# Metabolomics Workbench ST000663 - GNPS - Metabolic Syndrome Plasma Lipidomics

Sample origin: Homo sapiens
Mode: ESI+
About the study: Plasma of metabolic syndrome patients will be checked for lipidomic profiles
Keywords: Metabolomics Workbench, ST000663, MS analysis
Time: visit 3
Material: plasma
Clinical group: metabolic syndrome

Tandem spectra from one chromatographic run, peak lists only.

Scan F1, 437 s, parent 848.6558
184.0734 | 168
185.0739 | 10
789.5984 | 20
789.6194 | 33
790.6205 | 171
848.6431 | 999

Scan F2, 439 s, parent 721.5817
579.5328 | 125
580.5364 | 999

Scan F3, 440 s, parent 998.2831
223.0627 | 10
266.9996 | 17
281.0511 | 68
299.0578 | 22
341.0127 | 27
341.0283 | 25
355.0727 | 229
359.0234 | 25
371.1011 | 205
415.0359 | 23
429.0854 | 167
445.1183 | 154
503.1037 | 91
519.1320 | 35
963.1874 | 10
963.2479 | 100
998.2848 | 999

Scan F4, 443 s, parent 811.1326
184.0733 | 999
627.5276 | 81
751.5215 | 101

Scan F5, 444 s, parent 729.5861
294.3137 | 57
295.3122 | 42
307.2862 | 41
337.2730 | 999
338.2777 | 811
339.2923 | 111
340.2914 | 62
390.2775 | 55
392.2923 | 393
393.2962 | 381
460.2869 | 43
461.2827 | 91
588.5408 | 407
711.5674 | 87

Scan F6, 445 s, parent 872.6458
184.0727 | 219
219.1734 | 45
220.1809 | 28
814.6305 | 627
872.6495 | 999

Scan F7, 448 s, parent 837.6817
184.0730 | 286
654.5447 | 32
778.5418 | 65
819.6645 | 16
834.9280 | 14
837.6759 | 999

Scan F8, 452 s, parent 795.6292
146.9810 | 10
184.0719 | 28
612.5667 | 110
736.5582 | 198
793.0708 | 9
795.6249 | 999

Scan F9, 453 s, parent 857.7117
184.0727 | 203
799.6636 | 999
857.7074 | 197

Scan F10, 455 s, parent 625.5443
59.0627 | 503
339.3004 | 95
590.4921 | 999

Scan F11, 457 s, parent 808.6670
184.0728 | 742
262.2534 | 165
264.2646 | 164
282.2807 | 50
526.3152 | 41
598.5853 | 73
603.5193 | 44
610.5938 | 233
625.5118 | 266
628.5988 | 750
646.6046 | 121
667.6088 | 77
749.4720 | 49
749.4995 | 199
749.5387 | 49
750.6187 | 196
773.6273 | 50
790.6550 | 999
790.7017 | 100

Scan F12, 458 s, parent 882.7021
184.0740 | 157
822.6412 | 79
824.6475 | 999
824.7359 | 49
882.6959 | 105

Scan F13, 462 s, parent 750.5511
88.1161 | 104
184.0693 | 22
750.5577 | 999

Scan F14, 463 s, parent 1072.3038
221.0817 | 8
223.0623 | 8
266.9988 | 10
281.0508 | 32
297.0806 | 13
299.0607 | 11
341.0148 | 35
355.0683 | 158
359.0268 | 10
371.0990 | 158
415.0338 | 8
429.0877 | 108
445.1172 | 111
503.1033 | 49
519.1409 | 25
577.1264 | 23
1037.2614 | 113
1072.3030 | 999

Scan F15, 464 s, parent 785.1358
184.0730 | 999
643.5737 | 42
643.5948 | 162

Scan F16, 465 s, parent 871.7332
184.0730 | 193
813.6807 | 999
871.7358 | 106

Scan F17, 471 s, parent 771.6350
184.0717 | 50
264.2672 | 31
612.6046 | 274
630.6151 | 765
753.6130 | 125
771.6258 | 999

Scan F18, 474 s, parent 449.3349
59.0630 | 999
224.0866 | 103
449.3411 | 671

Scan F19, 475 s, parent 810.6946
184.0726 | 95
264.2681 | 261
612.6034 | 130
630.6152 | 467
648.6261 | 60
792.6679 | 999

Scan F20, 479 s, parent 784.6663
184.0729 | 312
219.1727 | 43
236.2400 | 78
264.2674 | 164
586.5887 | 119
604.5992 | 368
749.6224 | 41
766.6505 | 999
784.6586 | 210

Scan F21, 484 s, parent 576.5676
236.2354 | 450
264.2766 | 91
432.9349 | 29
558.5547 | 99
576.5674 | 999

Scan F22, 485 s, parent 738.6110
118.0904 | 94
369.3514 | 654
439.3315 | 170
439.3488 | 48
465.3120 | 75
465.3628 | 458
467.3609 | 75
467.3797 | 125
493.3961 | 51
549.4761 | 108
549.4926 | 81
577.5203 | 222
578.5247 | 56
678.4683 | 331
678.5180 | 361
738.6174 | 999

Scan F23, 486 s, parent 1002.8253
149.0234 | 101
279.1596 | 75
313.2718 | 61
339.2871 | 45
391.2834 | 999
408.3102 | 47
577.5163 | 740
595.5230 | 61
612.5599 | 400
1002.8314 | 170

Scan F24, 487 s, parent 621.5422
236.2354 | 151
237.2413 | 96
251.2577 | 73
262.2497 | 345
263.2583 | 158
264.2648 | 152
265.2663 | 139
282.2768 | 44
339.2907 | 406
529.5166 | 45
572.5743 | 94
573.5876 | 47
585.5741 | 116
602.5833 | 341
603.5319 | 358
603.5886 | 999
621.5508 | 660

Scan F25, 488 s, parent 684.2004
147.0651 | 19
207.0322 | 23
221.0839 | 67
266.9992 | 27
281.0496 | 41
341.0166 | 249
355.0698 | 163
359.0279 | 42
400.9817 | 35
429.0864 | 393
489.0550 | 17
684.1995 | 999

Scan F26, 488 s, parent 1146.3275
221.0916 | 11
266.9981 | 12
281.0488 | 28
299.0638 | 10
341.0179 | 24
355.0684 | 111
359.0316 | 24
371.1025 | 136
429.0867 | 124
445.1148 | 97
500.4462 | 16
503.0939 | 9
503.1121 | 27
519.1279 | 11
815.2402 | 17
835.1704 | 71
835.6706 | 97
836.1694 | 18
1095.2308 | 9
1111.2805 | 96
1142.7670 | 15
1146.3230 | 999

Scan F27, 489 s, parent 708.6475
88.0765 | 43
88.1132 | 739
336.1784 | 41
551.3211 | 62
593.5395 | 91
663.4382 | 55
667.2302 | 123
667.2588 | 42
691.5652 | 59
708.6486 | 999

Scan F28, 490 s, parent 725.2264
59.0635 | 412
516.9646 | 58
643.5328 | 235
725.2211 | 363
725.2360 | 999

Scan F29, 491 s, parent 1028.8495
149.0237 | 93
279.1569 | 43
339.2916 | 183
391.2845 | 673
603.5306 | 999
621.5436 | 76
638.5699 | 680
1028.8397 | 146

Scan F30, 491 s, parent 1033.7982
413.2646 | 365
643.5237 | 999
1033.7953 | 327

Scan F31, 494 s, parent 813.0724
184.0723 | 999
185.0804 | 88
265.2637 | 50
631.6124 | 59
632.6262 | 263

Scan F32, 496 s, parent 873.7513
184.0727 | 202
815.6943 | 999
873.7468 | 127

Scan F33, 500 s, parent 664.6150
262.2525 | 56
264.2687 | 51
337.2740 | 60
339.2877 | 343
341.3038 | 142
363.2895 | 82
365.3041 | 131
367.3212 | 86
496.2682 | 52
628.6046 | 99
629.5478 | 999
646.6093 | 390
647.5484 | 220

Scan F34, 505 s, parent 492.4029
102.1291 | 999
251.0438 | 50
251.0559 | 149
307.1047 | 165
363.1796 | 294
475.2799 | 102
475.2960 | 342

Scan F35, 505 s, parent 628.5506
83.0864 | 44
223.0642 | 71
253.2122 | 101
257.2164 | 51
297.0750 | 82
341.2972 | 88
355.0691 | 577
355.2796 | 225
355.3329 | 90
371.0996 | 386
371.1160 | 154
383.3133 | 423
411.3510 | 404
429.0947 | 66
439.3687 | 33
439.4027 | 134
467.4071 | 251
467.4183 | 34
523.4813 | 146
523.4962 | 73
628.5589 | 999

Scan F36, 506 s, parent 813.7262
184.0730 | 79
264.2688 | 148
265.2715 | 89
615.6259 | 114
632.6329 | 69
633.6333 | 407
651.6470 | 53
795.6874 | 999

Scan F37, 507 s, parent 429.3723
163.1137 | 93
165.0888 | 368
191.1056 | 125
383.3244 | 36
429.3774 | 999

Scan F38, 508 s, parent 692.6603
59.0612 | 211
81.0795 | 65
264.2674 | 234
301.1000 | 31
307.1843 | 95
307.1917 | 158
369.3485 | 277
391.3189 | 107
630.6077 | 68
657.5887 | 46
674.6445 | 94
675.5539 | 70
675.5877 | 422
692.6576 | 999

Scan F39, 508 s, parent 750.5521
88.1131 | 180
163.0813 | 13
264.2750 | 33
343.1486 | 28
431.3419 | 11
644.6083 | 26
748.1980 | 28
750.5593 | 999

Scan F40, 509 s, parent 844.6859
184.0721 | 347
185.0762 | 32
201.0283 | 55
219.1764 | 79
243.0783 | 94
299.1501 | 75
351.1394 | 199
407.1982 | 161
589.4001 | 32
644.6047 | 34
645.4592 | 45
645.4741 | 51
646.6469 | 51
682.6833 | 58
784.5259 | 65
784.5666 | 158
786.5818 | 208
826.7071 | 60
827.6552 | 334
827.6955 | 108
834.6984 | 81
844.6887 | 999

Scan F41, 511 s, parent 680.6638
59.0623 | 149
381.2933 | 38
407.3185 | 29
409.3310 | 49
495.2633 | 169
551.3244 | 171
575.4960 | 61
604.6046 | 76
607.3881 | 232
607.4219 | 34
663.4482 | 685
670.6018 | 44
680.6592 | 999

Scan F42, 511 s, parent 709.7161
88.1126 | 279
264.2674 | 88
282.2783 | 20
586.5997 | 65
594.5578 | 11
604.5973 | 226
622.6059 | 66
630.6149 | 18
649.4326 | 12
692.4806 | 12
707.3314 | 19
709.7125 | 999

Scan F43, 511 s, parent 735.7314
88.1134 | 383
264.2707 | 69
282.2771 | 17
419.2918 | 24
556.5898 | 16
612.6127 | 76
630.6172 | 277
648.6284 | 128
717.5268 | 42
733.3206 | 19
735.7321 | 999

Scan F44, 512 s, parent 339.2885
55.0557 | 19
57.0731 | 39
67.0648 | 56
93.0673 | 33
98.9774 | 387
114.9629 | 74
158.9969 | 340
159.0326 | 22
177.0081 | 267
219.0194 | 328
219.0516 | 49
274.9801 | 57
339.2903 | 999

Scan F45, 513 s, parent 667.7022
339.2902 | 251
340.2919 | 226
367.3204 | 248
368.3230 | 271
604.6000 | 105
632.5652 | 999
650.5768 | 99

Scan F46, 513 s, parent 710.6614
88.1140 | 999
237.2419 | 126
264.2626 | 381
339.2755 | 150
605.5878 | 301
622.5949 | 51
631.6196 | 103
653.1923 | 104
669.2236 | 158
692.5419 | 241

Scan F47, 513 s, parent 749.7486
69.0470 | 33
88.1103 | 71
102.1273 | 468
264.2775 | 21
341.0925 | 122
430.3405 | 355
630.5984 | 33
630.6295 | 198
632.6064 | 99
632.6359 | 199
688.5099 | 35
689.4435 | 35
689.5973 | 242
696.5322 | 35
749.7494 | 999

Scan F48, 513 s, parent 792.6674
88.1137 | 28
184.0759 | 44
493.3857 | 615
519.4086 | 92
603.5310 | 234
641.5472 | 34
775.6467 | 67
792.6621 | 999

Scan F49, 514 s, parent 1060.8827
413.2643 | 63
670.6077 | 999
1060.8882 | 434

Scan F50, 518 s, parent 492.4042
60.0839 | 77
102.1286 | 999
307.1021 | 66
363.1758 | 369
411.0828 | 51
419.2238 | 268
457.1752 | 107
475.1819 | 82
475.2972 | 389
492.4081 | 593

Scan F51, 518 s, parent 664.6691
59.0641 | 113
278.2839 | 236
279.2756 | 43
279.2885 | 179
280.2921 | 42
298.3093 | 41
496.2637 | 86
628.6266 | 128
629.5527 | 107
644.6398 | 45
645.6563 | 45
646.6416 | 999
647.5459 | 45
664.6685 | 892

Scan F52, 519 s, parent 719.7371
88.1135 | 457
184.0741 | 21
266.2855 | 18
606.6001 | 20
614.6281 | 94
632.6313 | 226
651.6744 | 36
656.6386 | 31
659.5304 | 21
719.7373 | 999

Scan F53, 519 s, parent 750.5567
88.1129 | 175
163.0712 | 19
310.3084 | 9
343.1552 | 45
387.2894 | 19
432.3397 | 20
644.6105 | 25
690.6129 | 26
750.5610 | 999

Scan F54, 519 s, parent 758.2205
147.0653 | 11
149.0451 | 13
207.0349 | 11
221.0838 | 36
266.9952 | 11
281.0495 | 134
295.1045 | 13
299.0606 | 30
325.0024 | 7
326.9671 | 14
341.0162 | 74
355.0677 | 60
359.0245 | 14
369.1175 | 7
415.0351 | 48
429.0880 | 82
445.1181 | 6
460.9399 | 7
475.0072 | 9
503.1060 | 127
741.1816 | 7
758.2178 | 999

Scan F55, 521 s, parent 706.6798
59.0622 | 168
161.1309 | 48
333.2772 | 265
339.2935 | 98
367.3407 | 36
385.3399 | 135
407.3139 | 242
409.3227 | 86
409.3383 | 76
411.3279 | 70
411.3565 | 38
413.2723 | 89
435.3470 | 123
547.4688 | 322
573.4891 | 103
601.5122 | 424
647.5563 | 64
671.5646 | 348
689.5510 | 66
689.6008 | 115
703.5228 | 50
706.6803 | 999

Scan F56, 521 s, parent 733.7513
59.0631 | 91
102.1269 | 573
184.0740 | 617
185.0826 | 121
282.2833 | 999
337.2785 | 819
435.3533 | 248
436.3521 | 124
600.5157 | 365
698.5753 | 236
698.6890 | 157
733.7487 | 915

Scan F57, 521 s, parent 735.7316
88.1136 | 214
102.1247 | 20
184.0740 | 120
262.2601 | 48
264.2660 | 112
418.3344 | 141
419.3454 | 121
600.6108 | 72
610.2507 | 73
618.6195 | 462
630.5917 | 50
630.6216 | 210
644.6398 | 125
644.6523 | 75
648.6216 | 75
718.5049 | 40
735.7287 | 999

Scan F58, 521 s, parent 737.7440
59.0620 | 15
88.1138 | 232
102.1288 | 163
179.0079 | 13
264.2669 | 36
466.2704 | 22
579.5446 | 57
618.6077 | 28
619.6127 | 19
620.6406 | 25
630.6130 | 25
632.6344 | 85
638.6428 | 19
650.6255 | 13
650.6504 | 107
677.5410 | 19
702.5783 | 83
719.5430 | 13
719.7001 | 20
720.5011 | 13
720.5829 | 67
737.7404 | 999

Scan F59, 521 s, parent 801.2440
59.0637 | 440
149.0203 | 300
184.0709 | 999
660.6624 | 421

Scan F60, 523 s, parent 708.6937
59.0644 | 156
88.1124 | 98
102.1306 | 14
367.3665 | 53
386.3517 | 27
387.3659 | 62
579.5192 | 151
593.5740 | 68
645.6454 | 106
663.4332 | 36
663.4659 | 36
667.2302 | 144
673.5574 | 54
673.5728 | 18
691.4835 | 252
691.5727 | 55
708.6974 | 999
